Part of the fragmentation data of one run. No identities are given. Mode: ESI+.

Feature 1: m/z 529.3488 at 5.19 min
m_z = [67.056, 76.917, 79.099, 377.231, 511.338]
ab = [0.27, 0.27, 0.25, 0.59, 1.00]

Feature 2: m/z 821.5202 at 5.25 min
m_z = [261.889, 408.013, 429.231, 447.243, 448.246, 465.254, 573.318]
ab = [0.05, 0.06, 0.21, 1.00, 0.24, 0.14, 0.06]

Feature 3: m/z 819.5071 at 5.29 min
m_z = [64.015, 91.905, 350.089, 429.232, 447.242, 448.245, 514.591]
ab = [0.04, 0.05, 0.05, 0.24, 1.00, 0.13, 0.05]

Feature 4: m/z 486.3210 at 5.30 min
m_z = [184.115, 221.197, 296.162, 445.201, 445.292, 446.296, 451.283, 463.213, 469.284, 486.322]
ab = [0.07, 0.07, 0.07, 0.13, 0.19, 0.08, 0.07, 0.11, 0.08, 1.00]

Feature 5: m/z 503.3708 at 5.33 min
m_z = [323.099, 485.324, 503.368]
ab = [0.07, 0.12, 1.00]

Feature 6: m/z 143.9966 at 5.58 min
m_z = [56.966, 70.013, 79.019, 84.960, 88.024, 97.008, 102.971, 120.981, 121.966, 122.019]
ab = [0.12, 0.08, 0.60, 0.90, 0.59, 0.09, 0.29, 0.11, 0.25, 1.00]

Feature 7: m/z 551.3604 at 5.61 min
m_z = [57.013, 113.907, 136.112, 148.060, 180.102, 181.005, 259.179, 304.343, 465.116]
ab = [0.04, 0.05, 0.31, 0.26, 1.00, 0.05, 0.13, 0.05, 0.05]

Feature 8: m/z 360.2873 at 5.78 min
m_z = [81.070, 95.086, 96.089, 109.101, 110.105, 135.117, 136.120, 150.136, 162.136, 360.288]
ab = [0.41, 0.43, 0.33, 0.35, 0.37, 0.31, 0.39, 0.33, 0.33, 1.00]

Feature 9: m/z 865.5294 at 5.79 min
m_z = [80.948, 82.946, 206.143, 413.266, 437.265, 473.240, 473.322, 474.245, 757.374, 778.339]
ab = [1.00, 0.07, 0.03, 0.02, 0.18, 0.35, 0.10, 0.06, 0.02, 0.03]

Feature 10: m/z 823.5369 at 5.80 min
m_z = [142.104, 413.236, 431.245, 447.243, 448.244, 449.257, 450.258, 467.267, 678.282, 817.558]
ab = [0.08, 0.30, 0.52, 0.20, 0.28, 1.00, 0.10, 0.22, 0.10, 0.08]

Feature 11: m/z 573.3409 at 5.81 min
m_z = [146.058, 148.073, 202.084, 203.088, 269.164, 281.164, 315.168, 316.172, 327.169, 573.342]
ab = [0.17, 0.20, 1.00, 0.04, 0.03, 0.05, 0.61, 0.07, 0.27, 0.10]

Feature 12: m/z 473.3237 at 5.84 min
m_z = [80.949, 82.945, 97.109, 109.102, 121.100, 413.237, 431.238, 437.261, 450.261, 473.323]
ab = [0.39, 0.05, 0.03, 0.05, 0.03, 0.04, 0.05, 0.05, 0.05, 1.00]

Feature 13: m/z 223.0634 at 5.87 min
m_z = [56.966, 69.071, 81.070, 95.086, 97.102, 107.086, 119.049, 123.117, 149.132, 223.064]
ab = [0.51, 0.55, 0.28, 0.49, 0.28, 0.43, 0.38, 0.28, 0.36, 1.00]

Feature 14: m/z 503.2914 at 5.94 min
m_z = [104.108, 219.805, 242.782, 324.228, 397.455, 439.293, 440.298, 445.233, 485.364, 503.293]
ab = [0.17, 0.08, 0.07, 0.14, 0.07, 1.00, 0.13, 0.11, 0.09, 0.60]

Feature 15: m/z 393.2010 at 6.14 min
m_z = [68.046, 91.907, 229.118, 230.120, 257.823, 260.167, 336.834, 393.201]
ab = [0.04, 0.06, 0.51, 0.06, 0.06, 0.06, 0.06, 1.00]

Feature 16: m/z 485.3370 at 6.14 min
m_z = [146.117, 153.826, 425.316, 467.323, 485.333]
ab = [0.05, 0.06, 0.12, 0.29, 1.00]

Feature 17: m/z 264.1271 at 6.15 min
m_z = [56.966, 65.957, 95.087, 107.092, 118.909, 241.111, 242.115, 259.122]
ab = [0.19, 0.05, 0.06, 0.06, 0.06, 1.00, 0.09, 0.95]

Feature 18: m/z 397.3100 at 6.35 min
m_z = [81.070, 95.086, 107.086, 109.101, 135.118, 145.101, 147.117, 159.117, 379.301, 397.308]
ab = [0.26, 0.22, 0.22, 0.36, 0.18, 0.18, 0.24, 0.17, 0.21, 1.00]

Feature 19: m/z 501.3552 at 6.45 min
m_z = [51.317, 55.492, 59.507, 105.581, 141.382, 166.328, 203.843, 310.532, 501.355]
ab = [0.03, 0.04, 0.03, 0.04, 0.04, 0.05, 0.04, 0.05, 1.00]

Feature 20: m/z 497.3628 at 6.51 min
m_z = [156.094, 180.886, 259.816, 329.244, 344.352, 345.241, 359.807, 413.298, 433.341, 497.362]
ab = [0.04, 0.04, 0.04, 0.07, 0.04, 0.19, 0.05, 0.06, 0.16, 1.00]

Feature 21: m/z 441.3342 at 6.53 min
m_z = [95.086, 109.102, 121.101, 135.026, 149.096, 179.071, 345.410, 353.091, 359.813, 441.338]
ab = [0.12, 0.06, 0.09, 0.05, 0.10, 0.09, 0.05, 0.05, 0.06, 1.00]

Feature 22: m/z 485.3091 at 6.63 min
m_z = [68.882, 91.902, 91.908, 244.994, 408.670, 467.326, 485.303]
ab = [0.06, 0.06, 0.08, 0.06, 0.06, 0.08, 1.00]

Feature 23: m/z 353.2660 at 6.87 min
m_z = [76.968, 91.905, 184.790, 230.140, 353.267]
ab = [0.05, 0.07, 0.05, 0.10, 1.00]

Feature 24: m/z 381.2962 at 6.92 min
m_z = [80.949, 81.071, 91.905, 321.209, 339.220, 340.223, 357.232, 358.240, 381.298]
ab = [0.06, 0.05, 0.06, 0.09, 0.17, 0.16, 0.07, 0.06, 1.00]

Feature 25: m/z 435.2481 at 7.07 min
m_z = [271.164, 299.195, 339.060, 435.249]
ab = [0.06, 0.17, 0.05, 1.00]

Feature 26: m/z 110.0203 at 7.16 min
m_z = [67.055, 72.938, 77.999, 86.007, 87.005, 88.005, 90.948, 96.010, 97.010]
ab = [0.03, 0.04, 0.04, 0.03, 1.00, 0.08, 0.03, 0.18, 0.08]

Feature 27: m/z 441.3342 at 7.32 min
m_z = [69.071, 84.082, 95.086, 109.102, 121.101, 143.841, 318.154, 336.329, 405.255, 441.334]
ab = [0.10, 0.11, 0.10, 0.09, 0.06, 0.06, 0.06, 0.08, 0.07, 1.00]

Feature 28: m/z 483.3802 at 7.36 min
m_z = [91.905, 193.120, 286.786, 311.189, 313.251, 329.200, 331.262, 443.250, 461.257, 483.383]
ab = [0.04, 0.12, 0.03, 0.04, 0.09, 0.06, 0.13, 0.04, 0.05, 1.00]

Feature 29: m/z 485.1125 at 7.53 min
m_z = [112.023, 135.943, 223.084, 485.113]
ab = [0.03, 0.04, 0.04, 1.00]

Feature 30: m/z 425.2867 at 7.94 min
m_z = [91.905, 95.086, 149.133, 161.084, 165.091, 194.093, 225.763, 235.951, 265.846, 425.287]
ab = [0.08, 0.13, 0.06, 0.06, 0.07, 0.05, 0.07, 0.07, 0.06, 1.00]

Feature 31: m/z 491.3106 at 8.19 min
m_z = [91.903, 141.073, 341.242, 366.284, 491.312]
ab = [0.04, 0.06, 0.26, 0.05, 1.00]

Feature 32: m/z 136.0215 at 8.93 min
m_z = [91.055, 94.066, 95.061, 107.086, 109.076, 119.061, 136.022]
ab = [0.05, 0.03, 0.06, 0.07, 0.09, 0.04, 1.00]

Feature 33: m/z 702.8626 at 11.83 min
m_z = [51.977, 88.084, 90.977, 158.964, 226.952, 362.926, 391.225, 401.758, 406.981, 548.026]
ab = [0.05, 0.06, 0.50, 0.48, 1.00, 0.17, 0.08, 0.07, 0.07, 0.07]

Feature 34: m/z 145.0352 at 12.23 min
m_z = [62.930, 84.960, 97.008, 102.971, 120.981, 121.966, 122.020, 145.035]
ab = [0.02, 0.13, 0.08, 0.03, 0.02, 0.11, 1.00, 0.04]

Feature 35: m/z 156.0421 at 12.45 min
m_z = [72.938, 74.097, 90.948, 113.964, 114.966, 115.964, 130.063, 131.974, 132.976, 156.042]
ab = [0.70, 0.15, 0.30, 1.00, 0.09, 0.10, 0.11, 0.66, 0.08, 0.89]

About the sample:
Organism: Rattus norvegicus
Acquired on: Q Exactive
Study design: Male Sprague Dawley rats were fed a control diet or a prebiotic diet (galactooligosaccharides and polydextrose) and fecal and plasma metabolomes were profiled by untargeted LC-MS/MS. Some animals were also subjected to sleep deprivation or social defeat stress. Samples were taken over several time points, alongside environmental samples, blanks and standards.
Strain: Sprague Dawley
Treatment: prebiotic diet (GOS and polydextrose)
Time: time point 4
Latitude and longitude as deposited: 42.06 N, 87.67 W
Sleep: ad libitum
Extract: methanol-water methanol-water (1:1)
Material: feces
Method: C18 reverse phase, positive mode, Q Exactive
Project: ONR Primary - Stool and Plasma
Tags: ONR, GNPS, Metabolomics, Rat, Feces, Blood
